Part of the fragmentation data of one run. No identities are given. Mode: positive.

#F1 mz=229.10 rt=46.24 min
{"productMz": [100.112, 101.115, 108.044, 128.125, 173.201, 200.094, 209.165, 210.168, 211.172],
 "ab": [3, 2, 100, 5, 3, 7, 7, 54, 24]}

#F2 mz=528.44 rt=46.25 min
{"productMz": [137.947, 151.048, 173.980, 188.119, 209.166, 210.150, 210.169, 215.848, 221.942, 274.200, 284.242, 300.265, 301.268, 330.330, 336.227, 337.231, 338.216, 343.307, 344.311, 410.306, 411.306, 426.028, 436.338, 449.311, 450.018, 453.343, 454.347, 455.350, 496.068, 502.665, 509.426, 510.130, 510.430, 511.077, 511.134, 511.379],
 "ab": [5, 5, 5, 8, 15, 8, 7, 5, 5, 5, 7, 22, 39, 5, 8, 13, 11, 25, 57, 6, 18, 4, 26, 11, 6, 16, 75, 31, 16, 6, 100, 51, 10, 24, 9, 9]}

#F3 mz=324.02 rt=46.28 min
{"productMz": [223.039, 251.034, 267.029, 295.024, 305.028, 324.022],
 "ab": [9, 77, 2, 98, 100, 91]}

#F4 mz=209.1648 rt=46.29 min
{"productMz": [82.065, 83.086, 84.081, 96.081, 100.112, 110.060, 122.060, 127.087, 139.087, 192.138, 209.165],
 "ab": [4, 7, 3, 5, 85, 12, 3, 66, 100, 6, 47]}

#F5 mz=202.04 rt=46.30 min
{"productMz": [108.044, 109.048, 145.050, 146.084, 161.107, 175.033, 184.076, 202.044],
 "ab": [100, 4, 16, 3, 6, 2, 12, 2]}

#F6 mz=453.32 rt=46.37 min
{"productMz": [209.165, 210.149, 226.192, 336.229, 417.323, 435.334],
 "ab": [13, 4, 7, 14, 3, 100]}

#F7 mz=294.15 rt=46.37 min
{"productMz": [123.117, 166.159, 167.163, 175.003, 193.139, 195.044, 202.107, 211.039, 223.039, 226.192, 239.034, 243.147, 250.050, 251.033, 265.061, 266.045, 267.029, 275.212, 276.029, 277.063, 284.233, 284.735],
 "ab": [2, 6, 2, 2, 18, 11, 9, 5, 100, 3, 19, 2, 4, 4, 2, 24, 36, 2, 55, 4, 11, 5]}

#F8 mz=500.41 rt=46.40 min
{"productMz": [137.137, 149.089, 212.076, 257.158, 283.145, 307.841, 310.828, 337.214, 338.217, 343.778, 355.222, 369.240, 377.116, 409.975, 437.239, 446.284, 450.298, 451.174, 453.996, 454.350, 455.175, 455.251, 455.352, 460.815, 468.309, 482.070, 482.116, 482.278, 482.325, 482.348, 483.039],
 "ab": [4, 5, 4, 4, 5, 5, 4, 16, 10, 4, 7, 54, 8, 17, 5, 7, 13, 5, 7, 5, 6, 8, 8, 5, 11, 11, 6, 8, 100, 32, 9]}

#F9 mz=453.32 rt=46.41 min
{"productMz": [209.166, 210.150, 226.193, 336.230, 417.325, 435.335],
 "ab": [13, 4, 6, 13, 3, 100]}

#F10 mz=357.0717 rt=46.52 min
{"productMz": [120.024, 158.884, 189.245, 209.165, 229.851, 234.177, 250.156, 251.820, 269.995, 286.049, 296.870, 304.025, 316.800, 323.038, 326.027, 328.162, 330.039, 331.090, 334.811, 336.212, 340.045, 340.082, 340.224, 340.260, 341.049, 341.218, 348.257, 348.758, 349.224],
 "ab": [10, 4, 5, 11, 5, 10, 8, 5, 7, 11, 5, 9, 12, 14, 25, 5, 8, 5, 11, 7, 53, 19, 9, 17, 100, 26, 25, 23, 13]}

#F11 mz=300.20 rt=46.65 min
{"productMz": [123.117, 128.144, 159.065, 193.139, 202.107, 206.146, 216.123, 234.178, 250.155, 282.194, 290.707, 291.199, 291.701],
 "ab": [4, 4, 3, 100, 2, 3, 13, 13, 8, 2, 6, 10, 4]}

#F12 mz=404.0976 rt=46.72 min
{"productMz": [101.055, 105.078, 116.878, 189.095, 207.921, 243.171, 248.921, 282.281, 322.211, 348.052, 360.050, 376.047, 385.082, 386.029, 386.068, 386.100, 392.117, 395.302],
 "ab": [4, 3, 2, 2, 2, 4, 3, 2, 3, 6, 100, 10, 8, 12, 10, 13, 2, 5]}

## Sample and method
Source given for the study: environmental samples
Instrument: LTQ Orbitrap Velos Pro
Setting: East Elk stream
Time: day 0
Health: hydraulic fracturing unimpacted
Treatment: DBNPA biocide
Microcosm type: biotic
Material: stream water
Dataset: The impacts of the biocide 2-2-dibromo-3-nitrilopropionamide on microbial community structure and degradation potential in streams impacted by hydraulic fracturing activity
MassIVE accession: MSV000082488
